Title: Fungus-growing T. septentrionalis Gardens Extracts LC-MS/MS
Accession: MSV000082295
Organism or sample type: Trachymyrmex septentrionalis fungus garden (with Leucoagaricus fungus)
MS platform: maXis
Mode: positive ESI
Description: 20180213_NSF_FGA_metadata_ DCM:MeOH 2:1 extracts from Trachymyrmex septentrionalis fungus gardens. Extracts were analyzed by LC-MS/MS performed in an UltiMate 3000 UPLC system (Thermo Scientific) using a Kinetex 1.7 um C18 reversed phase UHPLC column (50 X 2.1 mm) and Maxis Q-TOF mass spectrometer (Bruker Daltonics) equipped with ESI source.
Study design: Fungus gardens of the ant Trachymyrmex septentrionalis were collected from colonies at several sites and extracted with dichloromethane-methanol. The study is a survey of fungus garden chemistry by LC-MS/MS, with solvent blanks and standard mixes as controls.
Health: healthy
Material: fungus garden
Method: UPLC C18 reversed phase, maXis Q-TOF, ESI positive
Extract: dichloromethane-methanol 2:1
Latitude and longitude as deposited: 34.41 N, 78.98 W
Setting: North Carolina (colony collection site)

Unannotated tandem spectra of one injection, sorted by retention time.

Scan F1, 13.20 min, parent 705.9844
<peaks>
[292.0712] 15
[302.8109] 9
[393.9950] 10
[416.0692] 15
[435.9731] 16
[455.9999] 9
[468.7859] 9
[492.7770] 9
[500.8012] 8
[523.8013] 8
[537.0684] 13
[602.0344] 18
[603.5216] 10
[615.6309] 8
[619.9945] 8
[623.0068] 8
[623.9055] 9
[644.0114] 100
[657.9837] 9
[686.0407] 9
[692.0354] 10
[705.9823] 66
</peaks>

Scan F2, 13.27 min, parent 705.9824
<peaks>
[171.9999] 8
[458.7733] 4
[477.9776] 8
[489.7199] 10
[506.9560] 10
[537.9762] 5
[602.0361] 31
[602.1317] 6
[603.0340] 13
[622.0212] 8
[639.9562] 8
[640.0559] 5
[644.0145] 100
[645.0164] 22
[659.9631] 6
[683.9761] 8
[685.9583] 11
[705.9732] 42
</peaks>

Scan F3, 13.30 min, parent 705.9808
<peaks>
[162.9990] 15
[288.9255] 9
[341.2353] 11
[496.4660] 9
[497.9654] 13
[517.9902] 10
[533.9618] 16
[563.8248] 10
[583.6401] 9
[602.0143] 30
[622.0228] 26
[622.2453] 9
[627.2535] 9
[643.9659] 11
[644.0140] 100
[644.9927] 19
[645.0543] 15
[645.5752] 11
[646.0041] 9
[685.9927] 11
[703.9671] 11
[705.9723] 37
</peaks>

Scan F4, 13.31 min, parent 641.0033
<peaks>
[188.0097] 6
[279.8732] 8
[294.0432] 13
[345.7668] 11
[393.8663] 11
[405.7900] 8
[412.7899] 9
[430.7847] 10
[443.1351] 10
[478.9643] 5
[513.4990] 13
[518.0116] 6
[537.9990] 6
[547.6736] 9
[582.0166] 15
[593.9894] 6
[602.0294] 100
[603.0280] 21
[607.1146] 11
[622.0279] 9
</peaks>

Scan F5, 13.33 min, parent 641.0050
<peaks>
[375.9727] 5
[404.8426] 8
[413.2831] 11
[456.9737] 14
[457.8765] 9
[497.9806] 6
[514.7568] 4
[538.0087] 9
[540.0047] 39
[556.1024] 7
[582.0303] 9
[583.0144] 9
[586.7702] 6
[595.9796] 11
[596.2978] 11
[599.9753] 10
[602.0237] 100
[602.1124] 12
[602.2845] 5
[603.0192] 9
[603.0575] 10
</peaks>

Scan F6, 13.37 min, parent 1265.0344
<peaks>
[140.0683] 11
[524.6913] 11
[557.7395] 5
[582.2758] 5
[584.6125] 5
[599.6861] 5
[602.0233] 4
[621.9888] 7
[622.0396] 7
[640.9752] 7
[644.0140] 100
[645.0147] 26
[647.1576] 4
[743.4549] 11
[891.6276] 7
[906.0435] 9
[922.3163] 12
[961.4241] 9
[1011.7362] 7
[1036.8602] 7
[1083.7737] 5
</peaks>

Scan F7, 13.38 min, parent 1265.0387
<peaks>
[344.8824] 7
[430.7022] 6
[480.6671] 6
[524.7944] 8
[576.7596] 5
[608.8433] 10
[620.1816] 6
[622.0208] 4
[625.9374] 3
[644.0091] 100
[644.1392] 11
[645.0247] 12
[666.7476] 7
[696.9681] 4
[806.5862] 7
[832.7358] 10
[935.9487] 4
[1119.2814] 3
[1156.7070] 4
[1185.8341] 3
[1222.7627] 7
[1236.2280] 4
</peaks>

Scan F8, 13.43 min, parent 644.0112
<peaks>
[227.9621] 6
[246.9205] 9
[356.0387] 8
[373.9548] 6
[375.2156] 7
[456.0005] 9
[475.9284] 11
[517.9863] 6
[518.0143] 11
[519.2225] 7
[519.9841] 6
[521.9902] 7
[538.0122] 7
[540.9838] 7
[559.8550] 12
[575.9487] 6
[582.0073] 9
[601.1611] 7
[602.0202] 48
[617.9695] 8
[638.9564] 6
[644.0140] 100
</peaks>

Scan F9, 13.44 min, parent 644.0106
<peaks>
[207.9500] 9
[249.1056] 11
[279.9748] 13
[397.9506] 10
[418.8271] 9
[424.9800] 11
[479.9904] 10
[497.7759] 11
[498.0150] 12
[503.0471] 15
[517.9927] 12
[542.9929] 10
[562.0039] 19
[582.0322] 17
[597.9747] 10
[602.0220] 48
[603.0151] 22
[604.0215] 22
[622.0475] 13
[639.9594] 22
[641.5297] 13
[644.0071] 100
</peaks>

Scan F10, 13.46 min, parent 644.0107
<peaks>
[167.9428] 7
[333.9533] 13
[373.9659] 8
[453.7400] 6
[455.9790] 10
[466.6740] 6
[476.9805] 9
[477.9973] 6
[496.7892] 7
[520.0103] 7
[523.0207] 7
[538.0081] 10
[561.9947] 9
[582.0117] 11
[583.0082] 5
[602.0075] 34
[602.0667] 6
[603.0198] 8
[604.9679] 10
[639.9689] 12
[641.5186] 7
[644.0058] 100
</peaks>

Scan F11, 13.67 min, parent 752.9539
<peaks>
[129.0587] 16
[130.0544] 16
[132.1651] 11
[132.9845] 14
[158.9650] 17
[436.7845] 10
[438.9788] 14
[464.9397] 14
[518.1098] 19
[569.1043] 11
[602.0097] 42
[619.9532] 11
[622.0300] 19
[669.8907] 12
[683.9562] 13
[705.9746] 100
[706.9806] 23
[709.9178] 26
[711.9243] 15
[714.9250] 14
[717.9601] 16
[729.9302] 35
</peaks>

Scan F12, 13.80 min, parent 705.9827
<peaks>
[278.8105] 15
[367.9748] 13
[394.0341] 18
[415.9599] 12
[417.8134] 13
[477.8807] 12
[517.9842] 13
[540.0223] 12
[547.5958] 14
[573.0378] 11
[575.9541] 12
[602.0179] 33
[608.2273] 11
[644.0127] 100
[644.0918] 11
[645.0245] 11
[657.9862] 10
[663.2565] 11
[665.9903] 24
[677.9786] 16
[685.9724] 12
[705.9755] 44
</peaks>

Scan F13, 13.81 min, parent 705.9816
<peaks>
[225.9519] 10
[290.9948] 10
[442.8026] 10
[447.9222] 10
[453.9683] 12
[455.9758] 9
[519.0259] 10
[520.0015] 11
[538.0035] 10
[540.9469] 11
[553.8837] 9
[555.9885] 14
[564.8961] 13
[582.0168] 16
[601.9243] 10
[602.0209] 45
[603.0286] 9
[622.0353] 21
[644.0147] 100
[645.0338] 9
[646.0026] 12
[685.9910] 18
</peaks>

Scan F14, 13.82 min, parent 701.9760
<peaks>
[363.9019] 11
[478.0129] 8
[511.8271] 11
[602.0396] 18
[622.0236] 5
[623.0251] 7
[643.9169] 8
[644.0023] 100
[644.9977] 10
[685.9616] 5
[686.1227] 4
</peaks>

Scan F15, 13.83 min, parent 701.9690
<peaks>
[410.7710] 13
[416.8634] 14
[499.9934] 14
[512.9704] 17
[515.9056] 10
[562.0084] 12
[567.9568] 10
[573.9847] 9
[582.0170] 22
[602.0290] 27
[622.0297] 12
[637.9234] 13
[643.9493] 12
[644.0087] 100
[649.7240] 10
[667.0124] 10
[671.0889] 11
[677.9875] 11
[685.9988] 19
[686.9951] 9
[692.9737] 13
[695.9661] 12
</peaks>

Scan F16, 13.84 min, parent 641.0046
<peaks>
[290.9276] 9
[324.7966] 7
[329.9881] 8
[345.2248] 11
[351.9610] 8
[388.9449] 10
[414.9330] 7
[435.9781] 14
[455.9679] 7
[490.9869] 7
[517.9990] 9
[538.0012] 7
[541.9855] 9
[581.9952] 14
[585.6249] 10
[602.0303] 100
[602.9815] 9
[603.0264] 23
[604.0317] 11
[622.0328] 7
[637.9963] 8
[641.0047] 15
</peaks>

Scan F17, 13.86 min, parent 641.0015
<peaks>
[216.1005] 6
[229.9291] 3
[272.8694] 5
[328.9999] 8
[337.0944] 6
[479.3148] 4
[486.0630] 5
[532.6945] 5
[538.0098] 6
[540.0047] 4
[582.0175] 6
[583.0096] 5
[601.8849] 5
[602.0214] 100
[603.0292] 22
[604.3109] 4
[622.0297] 5
[631.0040] 6
[641.0067] 16
</peaks>

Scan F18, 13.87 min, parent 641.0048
<peaks>
[231.9928] 5
[312.1109] 3
[319.9924] 9
[367.9573] 4
[372.9875] 7
[414.9630] 5
[466.8199] 5
[474.8523] 4
[491.0101] 4
[514.8046] 6
[518.0043] 10
[540.9879] 7
[579.9586] 4
[582.0089] 11
[601.8669] 3
[602.0259] 100
[603.0330] 18
[604.0477] 8
[616.4221] 5
[619.8874] 4
[619.9536] 6
[640.9957] 27
</peaks>

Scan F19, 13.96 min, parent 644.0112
<peaks>
[208.9636] 8
[212.9731] 8
[290.0019] 9
[311.9413] 7
[393.9286] 10
[393.9684] 11
[435.9798] 8
[437.9903] 16
[486.8796] 7
[506.8416] 9
[521.7615] 7
[525.0009] 8
[539.0238] 7
[539.9961] 7
[540.0326] 12
[541.9937] 7
[552.6974] 8
[561.9980] 13
[602.0192] 79
[603.0110] 20
[604.0073] 9
[644.0077] 100
</peaks>

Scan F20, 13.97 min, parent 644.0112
<peaks>
[191.9488] 11
[207.9442] 11
[272.9451] 10
[290.9709] 9
[333.0021] 11
[455.9893] 19
[457.9898] 17
[471.1659] 13
[517.9908] 12
[519.0013] 8
[519.9830] 9
[521.9831] 10
[539.9841] 9
[541.9940] 8
[561.9755] 8
[582.0012] 16
[602.0212] 100
[603.0287] 31
[619.9300] 10
[622.0297] 8
[639.9598] 11
[644.0134] 94
</peaks>

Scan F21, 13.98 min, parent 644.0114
<peaks>
[219.9420] 12
[265.9425] 10
[271.9825] 10
[333.9529] 12
[373.9271] 13
[393.9662] 11
[431.7497] 9
[456.9882] 9
[457.9772] 9
[469.9174] 10
[497.9877] 16
[500.0139] 8
[541.0233] 11
[557.9475] 10
[562.0074] 17
[582.0444] 14
[602.0226] 100
[602.9928] 14
[603.0413] 12
[619.9437] 8
[620.9485] 10
[639.9467] 11
</peaks>
